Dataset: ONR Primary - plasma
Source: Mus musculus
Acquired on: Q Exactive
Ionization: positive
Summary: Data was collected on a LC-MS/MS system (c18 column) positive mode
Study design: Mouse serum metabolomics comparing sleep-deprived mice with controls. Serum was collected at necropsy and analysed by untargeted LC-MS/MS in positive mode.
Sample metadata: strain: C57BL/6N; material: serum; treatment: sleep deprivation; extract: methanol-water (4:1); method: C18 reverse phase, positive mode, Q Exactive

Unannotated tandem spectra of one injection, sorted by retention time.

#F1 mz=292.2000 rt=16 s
60.056 [4]
70.065 [3]
116.071 [4]
118.086 [100]
140.068 [25]
175.119 [50]
176.041 [5]

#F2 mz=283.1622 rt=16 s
140.068 [55]
166.084 [100]
167.087 [3]
283.162 [11]

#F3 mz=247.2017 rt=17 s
80.948 [22]
104.107 [100]
118.086 [3]
120.003 [3]
120.987 [3]
135.003 [40]
186.912 [5]

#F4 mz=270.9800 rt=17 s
62.982 [6]
80.948 [50]
82.945 [5]
96.922 [26]
135.003 [100]
140.068 [47]
212.974 [11]
212.999 [6]
214.006 [70]
234.981 [9]

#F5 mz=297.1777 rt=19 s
104.107 [3]
140.068 [40]
164.931 [9]
166.084 [5]
169.986 [4]
180.099 [100]
181.103 [4]
218.940 [4]
297.178 [11]

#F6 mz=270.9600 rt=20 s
80.948 [100]
140.068 [6]
212.975 [6]
213.000 [14]
214.006 [8]
234.981 [21]

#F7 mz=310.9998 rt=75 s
51.014 [6]
56.965 [9]
178.018 [13]
180.033 [33]
191.159 [7]
196.028 [11]
198.043 [12]
206.012 [33]
222.916 [8]
224.023 [100]
242.032 [9]
269.974 [9]
287.985 [90]
305.995 [17]
311.001 [13]

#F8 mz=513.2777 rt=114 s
70.065 [24]
90.876 [5]
93.894 [6]
123.161 [5]
225.113 [6]
225.171 [32]
370.255 [20]
442.241 [100]
505.562 [6]
513.278 [40]

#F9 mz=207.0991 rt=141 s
84.960 [100]
102.970 [12]
125.986 [26]
143.997 [26]
167.013 [7]
190.032 [3]
207.099 [9]

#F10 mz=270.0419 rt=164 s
84.960 [15]
109.101 [6]
201.080 [8]
211.005 [3]
219.090 [7]
229.015 [19]
229.075 [56]
247.026 [100]
247.085 [40]
265.036 [7]
270.042 [19]

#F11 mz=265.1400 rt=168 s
64.012 [4]
70.990 [3]
84.081 [8]
86.923 [4]
87.117 [4]
100.131 [4]
104.066 [4]
200.918 [6]
204.175 [7]
222.075 [4]
265.141 [100]

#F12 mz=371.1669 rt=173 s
50.980 [3]
58.009 [3]
72.081 [33]
120.080 [4]
193.096 [5]
283.147 [10]
371.167 [100]

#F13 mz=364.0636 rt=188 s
165.994 [8]
195.033 [33]
213.043 [58]
231.054 [4]
236.059 [4]
258.995 [23]
277.005 [100]
278.007 [6]
282.010 [4]
291.021 [3]
295.015 [56]
300.021 [38]
309.031 [3]
318.032 [14]
323.038 [7]

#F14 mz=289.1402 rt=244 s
83.085 [5]
84.960 [18]
90.977 [10]
196.903 [5]
218.815 [5]
224.895 [8]
234.989 [5]
242.907 [12]
267.057 [8]
271.137 [5]
289.141 [100]

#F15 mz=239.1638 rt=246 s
55.055 [7]
56.965 [5]
67.055 [15]
69.070 [14]
79.054 [8]
81.070 [25]
83.086 [8]
89.060 [19]
91.054 [7]
93.070 [14]
95.049 [5]
95.086 [29]
97.065 [6]
105.070 [8]
107.086 [15]
109.065 [14]
109.101 [17]
110.023 [7]
111.080 [5]
119.085 [19]
121.065 [5]
121.101 [15]
123.080 [17]
133.086 [5]
133.101 [7]
135.117 [5]
137.096 [6]
147.117 [7]
161.133 [5]
163.112 [7]
175.148 [23]
185.133 [6]
203.144 [5]
221.154 [16]
221.201 [7]
239.162 [100]

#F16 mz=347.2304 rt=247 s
75.953 [3]
94.002 [3]
136.061 [3]
137.088 [3]
157.134 [3]
221.184 [3]
311.823 [3]
347.231 [100]

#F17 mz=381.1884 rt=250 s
58.018 [2]
59.919 [1]
90.908 [2]
134.151 [2]
135.845 [2]
362.232 [21]
363.233 [8]
381.186 [100]

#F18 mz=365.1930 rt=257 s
68.916 [3]
138.022 [17]
188.917 [3]
206.929 [6]
224.939 [4]
277.140 [24]
282.137 [21]
283.140 [7]
300.148 [100]
301.151 [25]
318.159 [16]
323.163 [18]
347.184 [5]
365.194 [67]

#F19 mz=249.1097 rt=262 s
56.965 [3]
81.070 [5]
84.960 [33]
93.070 [3]
107.086 [3]
121.102 [4]
125.986 [14]
143.997 [14]
147.117 [4]
151.112 [6]
167.013 [3]
203.059 [4]
207.136 [100]
208.139 [19]
226.922 [3]
231.173 [4]
249.110 [56]

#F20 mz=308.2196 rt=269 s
76.022 [2]
119.086 [1]
127.075 [2]
130.049 [2]
137.096 [2]
162.022 [1]
179.047 [1]
276.196 [2]
289.235 [3]
290.175 [3]
290.208 [2]
308.220 [100]

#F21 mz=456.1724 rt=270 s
84.081 [5]
86.085 [7]
100.032 [6]
229.075 [31]
251.094 [7]
252.093 [8]
269.106 [36]
292.123 [6]
315.162 [24]
333.173 [100]
335.191 [7]
351.184 [80]
352.427 [6]
355.008 [7]
356.187 [8]
369.196 [12]
374.201 [24]
433.157 [12]

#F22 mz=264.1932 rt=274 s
56.965 [2]
57.071 [2]
67.054 [2]
69.070 [2]
79.055 [2]
81.070 [3]
95.049 [2]
95.085 [2]
99.044 [2]
105.070 [2]
107.049 [2]
107.085 [3]
128.039 [1]
135.116 [2]
165.090 [3]
199.064 [2]
201.006 [2]
246.185 [2]
259.145 [2]
264.193 [100]

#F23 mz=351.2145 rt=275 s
83.068 [2]
95.080 [3]
311.155 [3]
333.201 [3]
347.874 [3]
351.214 [100]

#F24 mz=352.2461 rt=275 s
70.065 [3]
170.819 [2]
194.952 [2]
224.126 [14]
224.148 [2]
264.836 [2]
288.929 [3]
303.272 [3]
334.238 [10]
352.248 [100]

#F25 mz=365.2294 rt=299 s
116.964 [4]
126.053 [5]
307.273 [6]
365.230 [100]

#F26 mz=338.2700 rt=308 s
81.070 [6]
84.960 [5]
89.046 [3]
89.068 [3]
95.086 [3]
195.100 [3]
232.928 [6]
237.205 [3]
249.145 [4]
269.106 [5]
288.926 [3]
294.776 [3]
320.227 [4]
338.271 [100]

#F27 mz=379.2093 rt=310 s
98.923 [5]
131.005 [6]
224.068 [7]
280.130 [12]
328.298 [6]
370.272 [6]
379.209 [100]

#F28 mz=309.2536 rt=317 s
68.050 [4]
70.065 [71]
71.049 [4]
81.070 [3]
93.070 [3]
95.085 [8]
99.044 [4]
107.086 [3]
111.044 [9]
116.071 [51]
194.190 [100]
246.221 [26]
274.217 [5]
291.195 [9]
309.252 [60]

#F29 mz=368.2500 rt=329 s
52.044 [7]
77.015 [7]
84.960 [39]
85.029 [32]
104.955 [7]
287.153 [44]
290.094 [9]
305.163 [43]
328.180 [15]
368.248 [100]

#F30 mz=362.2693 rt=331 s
281.141 [13]
299.152 [54]
313.168 [2]
317.164 [14]
322.168 [11]
340.180 [2]
362.269 [100]

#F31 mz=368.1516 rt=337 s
53.054 [50]
55.947 [55]
78.104 [56]
84.960 [62]
94.023 [65]
95.085 [100]
116.877 [68]
121.101 [63]
155.141 [74]
345.136 [96]

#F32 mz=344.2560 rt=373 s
67.055 [2]
69.070 [2]
81.070 [2]
83.975 [1]
84.960 [1]
88.934 [1]
93.070 [1]
95.086 [2]
97.102 [2]
97.978 [1]
109.101 [2]
159.065 [3]
215.906 [1]
276.205 [2]
284.294 [2]
290.709 [1]
344.256 [100]

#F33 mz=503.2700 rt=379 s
86.097 [5]
89.060 [3]
467.298 [100]
468.302 [14]
503.273 [13]

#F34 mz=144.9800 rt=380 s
62.929 [22]
103.955 [13]
121.966 [100]
122.019 [6]
144.982 [18]

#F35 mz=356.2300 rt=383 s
55.055 [4]
67.055 [4]
69.070 [4]
81.070 [4]
83.086 [4]
84.960 [47]
95.085 [5]
97.101 [5]
107.086 [5]
109.101 [3]
309.901 [5]
315.186 [28]
320.256 [100]
321.258 [5]
333.194 [20]

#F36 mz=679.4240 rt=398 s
341.179 [100]
342.182 [9]
359.189 [73]
360.193 [6]
377.200 [8]
382.205 [25]
400.216 [9]

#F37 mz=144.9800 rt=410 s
62.929 [22]
103.955 [16]
121.966 [100]
144.982 [15]

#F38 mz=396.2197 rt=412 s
57.070 [4]
81.070 [4]
93.070 [3]
95.085 [5]
275.126 [3]
335.167 [31]
337.182 [100]
338.184 [6]
353.179 [5]
355.193 [47]
356.194 [5]
378.210 [37]
379.217 [3]

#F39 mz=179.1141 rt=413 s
56.965 [100]
97.991 [49]
113.964 [4]
116.002 [16]
139.018 [8]

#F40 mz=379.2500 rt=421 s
84.960 [25]
292.194 [21]
308.190 [8]
310.205 [96]
311.208 [9]
328.216 [12]
333.221 [14]
338.200 [100]
339.208 [6]
351.233 [6]
356.213 [4]
379.245 [54]
